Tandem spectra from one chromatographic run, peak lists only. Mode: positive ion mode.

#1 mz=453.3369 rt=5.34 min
**ABUNDANT [above 25% of base peak]** 95.086, 107.086, 109.101, 119.086, 121.101, 133.101, 161.132, 175.148, 189.164, 199.148

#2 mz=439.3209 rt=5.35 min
**ABUNDANT [above 25% of base peak]** 201.128, 203.143, 215.143
**LESS ABUNDANT [5-25%]** 63.913, 95.086, 107.086, 109.102, 121.101, 133.101, 189.164

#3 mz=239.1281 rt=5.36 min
**ABUNDANT [above 25% of base peak]** 221.117
**LESS ABUNDANT [5-25%]** 161.096, 178.099, 179.107, 189.091, 193.122, 203.107, 206.094, 222.121, 239.128

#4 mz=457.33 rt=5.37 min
**ABUNDANT [above 25% of base peak]** 95.086, 107.086, 109.102, 119.086, 121.102, 133.102, 135.117, 187.149, 201.128, 203.144

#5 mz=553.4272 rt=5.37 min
**ABUNDANT [above 25% of base peak]** 67.055, 81.071, 95.086, 109.102, 119.086, 133.102, 145.102, 159.117, 171.117, 185.133

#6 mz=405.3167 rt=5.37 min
**ABUNDANT [above 25% of base peak]** 171.117, 183.117, 185.133, 187.149, 199.149, 201.164
**LESS ABUNDANT [5-25%]** 95.086, 121.102, 133.102, 145.102

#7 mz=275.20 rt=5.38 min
**ABUNDANT [above 25% of base peak]** 69.034, 81.070, 91.055, 93.070, 95.086, 105.070, 119.086, 133.101, 147.117, 275.201

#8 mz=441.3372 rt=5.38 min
**ABUNDANT [above 25% of base peak]** 95.086, 109.102, 203.143, 217.159, 423.326, 441.337
**LESS ABUNDANT [5-25%]** 107.086, 119.086, 133.101, 189.164

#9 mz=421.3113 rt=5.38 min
**ABUNDANT [above 25% of base peak]** 187.148, 201.128, 203.143, 215.143
**LESS ABUNDANT [5-25%]** 95.086, 109.102, 119.086, 121.102, 183.117, 197.133

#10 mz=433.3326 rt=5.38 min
**ABUNDANT [above 25% of base peak]** 95.086, 109.102, 119.086, 159.117, 177.128, 191.143, 201.164, 223.169, 253.195, 397.311

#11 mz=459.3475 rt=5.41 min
**ABUNDANT [above 25% of base peak]** 63.888, 95.086, 107.086, 109.101, 121.102, 123.117, 203.143, 205.159, 217.159, 413.306

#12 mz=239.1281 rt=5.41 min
**ABUNDANT [above 25% of base peak]** 221.117
**LESS ABUNDANT [5-25%]** 161.096, 178.099, 179.107, 189.091, 193.122, 203.107, 206.094, 222.121, 239.128

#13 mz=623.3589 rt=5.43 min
**ABUNDANT [above 25% of base peak]** 337.144, 352.167, 353.174, 575.337
**LESS ABUNDANT [5-25%]** 338.148, 339.159, 340.168, 351.160, 354.178, 590.362

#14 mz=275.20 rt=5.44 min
**ABUNDANT [above 25% of base peak]** 81.070, 91.055, 105.070, 107.086, 119.086, 133.101, 145.101, 147.117, 275.201
**LESS ABUNDANT [5-25%]** 95.086

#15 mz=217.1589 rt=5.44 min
**ABUNDANT [above 25% of base peak]** 175.112, 217.159
**LESS ABUNDANT [5-25%]** 147.080, 188.120, 189.127
**LOW ABUNDANCE [below 5%]** 149.096, 161.096, 173.096, 176.115, 190.131

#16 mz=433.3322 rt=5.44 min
**ABUNDANT [above 25% of base peak]** 95.086, 109.101, 119.086, 159.117, 177.127, 191.143, 201.164, 223.169, 253.195, 397.310

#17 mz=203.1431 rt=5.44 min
**ABUNDANT [above 25% of base peak]** 203.143
**LESS ABUNDANT [5-25%]** 147.080, 161.096
**LOW ABUNDANCE [below 5%]** 63.912, 119.086, 135.080, 148.084, 174.104, 175.111, 188.119

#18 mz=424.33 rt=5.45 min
**ABUNDANT [above 25% of base peak]** 203.143, 217.159, 218.162
**LESS ABUNDANT [5-25%]** 175.112, 204.146
**LOW ABUNDANCE [below 5%]** 119.086, 147.080, 161.096, 189.127, 189.164

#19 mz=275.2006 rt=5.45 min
**ABUNDANT [above 25% of base peak]** 81.070, 93.070, 105.070, 107.086, 119.086, 121.101, 133.101, 135.117, 147.117, 275.200

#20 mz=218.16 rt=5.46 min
**ABUNDANT [above 25% of base peak]** 147.081, 175.112, 188.120, 189.127, 218.162
**LESS ABUNDANT [5-25%]** 149.096, 161.096, 173.096, 176.115, 190.131

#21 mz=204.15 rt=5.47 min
**ABUNDANT [above 25% of base peak]** 147.081, 161.096, 204.147
**LESS ABUNDANT [5-25%]** 119.086, 135.081, 148.084, 162.100, 174.104, 175.112, 188.120

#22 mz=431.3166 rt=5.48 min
**ABUNDANT [above 25% of base peak]** 95.086, 107.086, 119.086, 121.102, 125.097, 133.101, 135.117, 147.117, 187.149, 205.159

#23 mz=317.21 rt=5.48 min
**ABUNDANT [above 25% of base peak]** 95.086, 99.045, 107.086, 109.065, 111.081, 147.117, 159.117, 161.096, 201.128, 241.159

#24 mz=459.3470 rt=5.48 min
**ABUNDANT [above 25% of base peak]** 95.086, 107.086, 109.102, 119.086, 121.101, 145.101, 159.117, 175.148, 189.164, 205.159

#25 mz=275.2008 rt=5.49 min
**ABUNDANT [above 25% of base peak]** 67.055, 81.071, 91.055, 105.070, 107.086, 119.086, 133.101, 145.101, 147.117, 275.201

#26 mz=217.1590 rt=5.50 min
**ABUNDANT [above 25% of base peak]** 175.112, 217.159
**LESS ABUNDANT [5-25%]** 147.081, 188.120, 189.128
**LOW ABUNDANCE [below 5%]** 63.890, 149.096, 161.096, 176.115, 190.130

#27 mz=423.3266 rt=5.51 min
**ABUNDANT [above 25% of base peak]** 203.143, 217.159
**LESS ABUNDANT [5-25%]** 81.070, 95.086, 107.086, 109.101, 121.101, 135.117, 218.162, 423.327

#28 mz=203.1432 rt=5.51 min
**ABUNDANT [above 25% of base peak]** 203.143
**LESS ABUNDANT [5-25%]** 147.081, 161.096
**LOW ABUNDANCE [below 5%]** 95.086, 119.086, 133.101, 135.080, 147.117, 161.133, 188.120

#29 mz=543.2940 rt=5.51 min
**ABUNDANT [above 25% of base peak]** 411.215
**LESS ABUNDANT [5-25%]** 63.885, 243.100, 283.131, 327.157, 328.165, 385.200, 412.218, 493.256, 509.287

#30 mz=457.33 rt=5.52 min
**ABUNDANT [above 25% of base peak]** 95.086, 107.086, 109.102, 119.086, 121.101, 133.101, 175.148, 187.148, 189.164, 203.143

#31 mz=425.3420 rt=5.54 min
**ABUNDANT [above 25% of base peak]** 131.086, 187.148, 201.164
**LESS ABUNDANT [5-25%]** 95.086, 109.101, 119.086, 145.101, 159.117, 185.133, 188.152

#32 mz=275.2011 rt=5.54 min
**ABUNDANT [above 25% of base peak]** 81.070, 91.055, 93.070, 95.086, 105.070, 107.086, 119.086, 133.101, 147.117, 275.201

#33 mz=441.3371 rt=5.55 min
**ABUNDANT [above 25% of base peak]** 203.143, 217.159
**LESS ABUNDANT [5-25%]** 95.086, 109.101, 121.101, 133.101, 204.147, 205.159, 423.326, 441.338

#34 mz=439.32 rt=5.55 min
**ABUNDANT [above 25% of base peak]** 95.086, 109.101, 121.101, 187.148, 189.164, 201.127, 203.143, 215.143
**LESS ABUNDANT [5-25%]** 107.086, 439.321

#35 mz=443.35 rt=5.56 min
**ABUNDANT [above 25% of base peak]** 95.086, 107.086, 109.101, 121.101, 133.101, 187.148, 201.164, 203.143, 204.146, 205.159

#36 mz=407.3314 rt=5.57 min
**ABUNDANT [above 25% of base peak]** 95.086, 145.101, 159.117, 187.148, 201.164
**LESS ABUNDANT [5-25%]** 109.101, 119.086, 131.086, 173.132, 185.133

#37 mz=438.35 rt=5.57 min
**ABUNDANT [above 25% of base peak]** 95.086, 107.086, 109.101, 119.086, 133.101, 145.101, 159.117, 189.164, 201.164, 203.180

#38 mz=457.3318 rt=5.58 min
**ABUNDANT [above 25% of base peak]** 95.086, 107.086, 109.101, 121.101, 127.112, 189.164, 201.127, 215.143, 219.138, 439.321

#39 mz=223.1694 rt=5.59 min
**ABUNDANT [above 25% of base peak]** 67.055, 69.071, 79.055, 81.070, 93.070, 95.086, 107.086, 121.101, 155.975, 177.164

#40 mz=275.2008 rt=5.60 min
**ABUNDANT [above 25% of base peak]** 81.070, 91.055, 93.070, 105.070, 107.086, 119.086, 133.101, 147.117, 149.096, 275.201

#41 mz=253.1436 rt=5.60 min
**ABUNDANT [above 25% of base peak]** 165.091, 235.133, 253.143
**LESS ABUNDANT [5-25%]** 151.075, 175.112, 193.086, 203.107, 207.138, 220.110, 236.136

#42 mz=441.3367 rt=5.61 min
**ABUNDANT [above 25% of base peak]** 95.086, 107.086, 109.102, 111.081, 121.101, 185.133, 203.143, 217.159, 241.195, 441.337

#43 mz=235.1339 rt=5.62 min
**ABUNDANT [above 25% of base peak]** 165.092, 175.112, 235.134
**LESS ABUNDANT [5-25%]** 151.076, 152.084, 157.102, 203.107, 205.086, 207.139, 220.110

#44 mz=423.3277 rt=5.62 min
**ABUNDANT [above 25% of base peak]** 95.086, 107.086, 109.102, 121.102, 135.117, 187.149, 201.128, 203.144, 217.159, 423.328

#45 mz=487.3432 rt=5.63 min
**ABUNDANT [above 25% of base peak]** 95.086, 107.086, 109.102, 121.102, 149.133, 163.149, 175.149, 183.102, 229.196, 231.211

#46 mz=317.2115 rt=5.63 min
**ABUNDANT [above 25% of base peak]** 69.034, 81.070, 95.086, 107.086, 109.065, 109.102, 111.044, 121.102, 135.117, 317.211

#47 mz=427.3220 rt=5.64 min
**ABUNDANT [above 25% of base peak]** 427.322
**LESS ABUNDANT [5-25%]** 95.086, 107.086, 109.102, 119.086, 121.102, 123.081, 133.101, 187.148, 189.128

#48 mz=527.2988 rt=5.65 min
**ABUNDANT [above 25% of base peak]** 395.220
**LESS ABUNDANT [5-25%]** 229.120, 327.157, 396.223
**LOW ABUNDANCE [below 5%]** 243.099, 261.145, 469.295, 477.259, 495.273

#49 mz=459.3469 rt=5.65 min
**ABUNDANT [above 25% of base peak]** 95.086, 109.101, 203.143, 204.146, 205.159
**LESS ABUNDANT [5-25%]** 133.101, 175.148, 217.159, 423.328, 441.338

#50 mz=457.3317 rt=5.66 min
**ABUNDANT [above 25% of base peak]** 203.143
**LESS ABUNDANT [5-25%]** 95.086, 109.101, 119.086, 121.101, 133.101, 153.091, 187.148, 205.159, 219.138

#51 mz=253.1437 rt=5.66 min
**ABUNDANT [above 25% of base peak]** 235.133, 253.144
**LESS ABUNDANT [5-25%]** 157.101, 165.091, 175.112, 193.122, 203.107, 207.138, 220.109, 236.137

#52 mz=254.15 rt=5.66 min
**ABUNDANT [above 25% of base peak]** 207.138, 235.133, 236.136
**LESS ABUNDANT [5-25%]** 157.101, 165.091, 175.112, 193.122, 203.107, 208.141, 254.147

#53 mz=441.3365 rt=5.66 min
**ABUNDANT [above 25% of base peak]** 63.894, 95.086, 107.086, 109.101, 121.101, 175.149, 187.148, 203.143, 217.159
**LESS ABUNDANT [5-25%]** 119.086

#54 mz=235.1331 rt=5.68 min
**ABUNDANT [above 25% of base peak]** 175.112, 203.107, 207.138, 235.133
**LESS ABUNDANT [5-25%]** 157.101, 165.091, 188.083, 193.122, 205.086, 220.109

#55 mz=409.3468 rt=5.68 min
**ABUNDANT [above 25% of base peak]** 95.086, 107.086, 109.101, 121.101, 149.133, 163.148, 175.148, 177.164, 203.180, 205.159

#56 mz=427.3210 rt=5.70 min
**ABUNDANT [above 25% of base peak]** 427.321
**LESS ABUNDANT [5-25%]** 95.086, 107.086, 109.101, 121.101, 133.101, 147.117, 161.132, 189.127, 203.179

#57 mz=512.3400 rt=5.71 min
**ABUNDANT [above 25% of base peak]** 479.314, 480.317, 512.344
**LESS ABUNDANT [5-25%]** 241.157, 481.321
**LOW ABUNDANCE [below 5%]** 297.183, 312.206, 493.329

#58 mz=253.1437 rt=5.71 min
**ABUNDANT [above 25% of base peak]** 165.091, 235.133, 253.143
**LESS ABUNDANT [5-25%]** 175.112, 193.122, 203.107, 207.138, 220.110, 236.137
**LOW ABUNDANCE [below 5%]** 67.055

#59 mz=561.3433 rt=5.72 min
**ABUNDANT [above 25% of base peak]** 229.120
**LESS ABUNDANT [5-25%]** 177.089, 217.120, 230.124, 257.152, 261.146, 329.172, 379.224, 395.257, 397.234

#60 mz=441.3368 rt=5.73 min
**ABUNDANT [above 25% of base peak]** 95.086, 107.086, 109.102, 119.086, 121.101, 203.143, 217.159, 441.338
**LESS ABUNDANT [5-25%]** 133.101, 423.327

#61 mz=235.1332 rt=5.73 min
**ABUNDANT [above 25% of base peak]** 165.091, 175.112, 203.107, 207.138, 235.133
**LESS ABUNDANT [5-25%]** 67.055, 119.086, 157.101, 193.122, 220.109

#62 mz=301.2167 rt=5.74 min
**ABUNDANT [above 25% of base peak]** 69.071, 83.050, 95.086, 109.102, 135.081, 137.096, 149.096, 163.112, 177.091, 301.217

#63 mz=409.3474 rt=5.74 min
**ABUNDANT [above 25% of base peak]** 95.086, 107.086, 109.102, 121.101, 149.133, 163.148, 175.148, 177.164, 203.180, 205.159

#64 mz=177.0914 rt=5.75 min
**ABUNDANT [above 25% of base peak]** 121.101, 131.086, 149.096, 177.091
**LESS ABUNDANT [5-25%]** 69.034, 91.055, 93.070, 107.086, 121.065, 135.081

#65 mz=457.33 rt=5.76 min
**ABUNDANT [above 25% of base peak]** 95.086, 109.102, 119.086, 121.102, 133.101, 189.164, 203.143, 203.179, 204.184, 205.159

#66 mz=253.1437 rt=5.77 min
**ABUNDANT [above 25% of base peak]** 165.091, 235.133, 253.143
**LESS ABUNDANT [5-25%]** 157.101, 175.112, 193.123, 203.107, 207.138, 220.109, 236.136

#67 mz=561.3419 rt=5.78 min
**ABUNDANT [above 25% of base peak]** 63.919, 229.120
**LESS ABUNDANT [5-25%]** 161.057, 203.105, 230.123, 245.115, 261.147, 379.224, 395.256, 397.236

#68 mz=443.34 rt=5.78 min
**ABUNDANT [above 25% of base peak]** 203.143, 204.146
**LESS ABUNDANT [5-25%]** 147.080, 148.084, 201.127, 202.131, 205.148, 217.159, 218.162, 443.344

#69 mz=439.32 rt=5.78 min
**ABUNDANT [above 25% of base peak]** 95.086, 107.086, 109.101, 121.101, 133.101, 159.117, 187.148, 189.164, 201.127, 203.143

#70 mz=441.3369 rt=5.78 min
**ABUNDANT [above 25% of base peak]** 203.143
**LESS ABUNDANT [5-25%]** 147.080, 201.127, 204.147, 217.159, 441.336
**LOW ABUNDANCE [below 5%]** 133.101, 189.127, 205.159, 423.326

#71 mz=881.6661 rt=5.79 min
**ABUNDANT [above 25% of base peak]** 203.143, 441.336
**LESS ABUNDANT [5-25%]** 201.128, 204.146, 217.159, 423.326, 442.340
**LOW ABUNDANCE [below 5%]** 147.080, 189.127, 205.158

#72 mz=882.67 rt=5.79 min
**ABUNDANT [above 25% of base peak]** 203.143, 441.336, 442.340
**LESS ABUNDANT [5-25%]** 201.127, 204.146, 217.159, 423.326
**LOW ABUNDANCE [below 5%]** 147.080, 424.329, 443.343

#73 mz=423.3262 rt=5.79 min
**ABUNDANT [above 25% of base peak]** 107.086, 109.101, 121.101, 173.132, 187.148, 201.127, 203.143, 253.195, 267.210, 423.326

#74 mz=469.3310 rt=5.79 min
**ABUNDANT [above 25% of base peak]** 95.086, 107.086, 109.101, 119.086, 133.101, 149.096, 151.112, 173.132, 189.127, 255.210

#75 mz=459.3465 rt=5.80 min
**ABUNDANT [above 25% of base peak]** 57.071, 69.070, 83.086, 95.086, 125.132
**LESS ABUNDANT [5-25%]** 109.101, 133.101, 203.143, 299.201, 441.336

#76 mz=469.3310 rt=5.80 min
**ABUNDANT [above 25% of base peak]** 133.101, 149.096, 151.112, 173.132, 255.210, 405.315
**LESS ABUNDANT [5-25%]** 107.086, 187.148, 189.163, 301.216

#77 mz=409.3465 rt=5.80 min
**ABUNDANT [above 25% of base peak]** 95.086, 107.086, 109.101, 121.101, 149.132, 163.148, 175.148, 177.163, 203.179, 205.158

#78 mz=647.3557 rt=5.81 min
**ABUNDANT [above 25% of base peak]** 603.366, 647.355
**LESS ABUNDANT [5-25%]** 463.319, 481.331, 507.309, 525.319, 585.355, 604.369, 629.348
**LOW ABUNDANCE [below 5%]** 586.358

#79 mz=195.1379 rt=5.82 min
**ABUNDANT [above 25% of base peak]** 67.055, 79.055, 81.034, 81.070, 93.070, 95.086, 107.086, 133.101, 135.117, 159.117

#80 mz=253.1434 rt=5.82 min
**ABUNDANT [above 25% of base peak]** 165.091, 235.133, 253.143
**LESS ABUNDANT [5-25%]** 157.101, 175.112, 193.122, 203.107, 207.138, 220.109, 236.137

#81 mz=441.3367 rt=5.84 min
**ABUNDANT [above 25% of base peak]** 203.143
**LESS ABUNDANT [5-25%]** 147.080, 201.127, 204.146, 217.159, 423.326, 441.336
**LOW ABUNDANCE [below 5%]** 95.086, 177.127, 205.159

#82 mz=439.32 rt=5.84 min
**ABUNDANT [above 25% of base peak]** 95.086, 107.086, 109.102, 121.102, 133.101, 187.148, 189.164, 199.148, 201.127, 439.321

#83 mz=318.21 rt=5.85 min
**ABUNDANT [above 25% of base peak]** 318.211
**LESS ABUNDANT [5-25%]** 56.966, 93.070, 95.086, 97.992, 107.086, 109.101, 119.085, 123.117, 135.117

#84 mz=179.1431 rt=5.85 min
**ABUNDANT [above 25% of base peak]** 67.055, 79.055, 81.070, 83.050, 91.055, 93.070, 95.086, 97.065, 119.086, 179.143

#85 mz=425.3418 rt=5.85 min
**ABUNDANT [above 25% of base peak]** 95.086, 131.086, 145.102, 187.149, 189.164, 201.164
**LESS ABUNDANT [5-25%]** 107.086, 109.102, 121.102, 177.164

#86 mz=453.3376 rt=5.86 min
**ABUNDANT [above 25% of base peak]** 63.891, 109.102, 121.102, 133.101, 173.133, 175.148, 187.149, 189.164, 217.159, 407.332

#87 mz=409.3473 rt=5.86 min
**ABUNDANT [above 25% of base peak]** 95.086, 107.086, 109.102, 121.101, 149.133, 163.148, 175.148, 177.164, 203.180, 205.159

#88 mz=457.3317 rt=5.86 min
**ABUNDANT [above 25% of base peak]** 95.086, 107.086, 109.102, 119.086, 121.101, 133.101, 187.148, 201.128, 205.159, 219.138

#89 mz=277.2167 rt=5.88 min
**ABUNDANT [above 25% of base peak]** 67.055, 71.086, 79.055, 81.070, 93.070, 95.086, 107.086, 121.101, 135.117, 277.217

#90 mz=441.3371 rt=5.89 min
**ABUNDANT [above 25% of base peak]** 203.143
**LESS ABUNDANT [5-25%]** 95.086, 109.102, 121.101, 147.080, 177.128, 201.128, 204.147, 205.159, 217.159

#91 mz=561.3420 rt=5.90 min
**ABUNDANT [above 25% of base peak]** 229.120, 297.183
**LESS ABUNDANT [5-25%]** 161.058, 177.089, 193.084, 230.124, 298.186, 329.172, 329.209, 397.234

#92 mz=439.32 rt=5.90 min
**ABUNDANT [above 25% of base peak]** 95.086, 107.086, 109.102, 119.086, 121.101, 135.117, 201.128, 203.143, 217.123, 439.320

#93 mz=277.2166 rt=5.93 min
**ABUNDANT [above 25% of base peak]** 67.055, 79.055, 81.071, 93.070, 95.086, 107.086, 121.102, 135.117, 277.217
**LESS ABUNDANT [5-25%]** 149.133

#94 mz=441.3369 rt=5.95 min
**ABUNDANT [above 25% of base peak]** 203.143
**LESS ABUNDANT [5-25%]** 95.086, 107.086, 109.102, 121.101, 133.102, 135.117, 205.159, 217.159, 423.328

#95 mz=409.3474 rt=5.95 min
**ABUNDANT [above 25% of base peak]** 95.086, 107.086, 109.102, 121.102, 135.117, 149.133, 175.148, 177.164, 187.148, 203.180

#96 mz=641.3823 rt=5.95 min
**ABUNDANT [above 25% of base peak]** 187.037, 597.391, 641.386
**LESS ABUNDANT [5-25%]** 477.332, 598.392
**LOW ABUNDANCE [below 5%]** 107.086, 226.103, 229.746, 275.921, 281.076

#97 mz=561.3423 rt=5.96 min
**ABUNDANT [above 25% of base peak]** 63.949, 161.057, 193.084, 229.120, 329.172, 397.235
**LESS ABUNDANT [5-25%]** 189.089, 243.136, 261.146, 297.183

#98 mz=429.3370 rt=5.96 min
**ABUNDANT [above 25% of base peak]** 95.086, 109.102, 121.101, 123.117, 177.164, 233.190, 429.336
**LESS ABUNDANT [5-25%]** 81.070, 107.086, 205.159

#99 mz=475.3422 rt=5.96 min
**ABUNDANT [above 25% of base peak]** 95.086, 109.102, 119.086, 121.102, 135.117, 159.117, 161.133, 253.195, 271.205, 313.216

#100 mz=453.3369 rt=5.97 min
**ABUNDANT [above 25% of base peak]** 95.086, 107.086, 119.086, 121.101, 123.117, 133.101, 135.117, 175.148, 201.164, 203.179

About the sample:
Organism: Euphorbiaceae
Mass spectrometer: Q-Exactive Plus
Preparation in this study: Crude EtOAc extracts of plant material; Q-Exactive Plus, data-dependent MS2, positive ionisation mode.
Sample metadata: setting: New Caledonia; material: plant crude extract; method: Q-Exactive Plus, ddMS2, positive mode; extract: ethyl acetate
Data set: New Caledonian Euphorbiaceae part1
Accession: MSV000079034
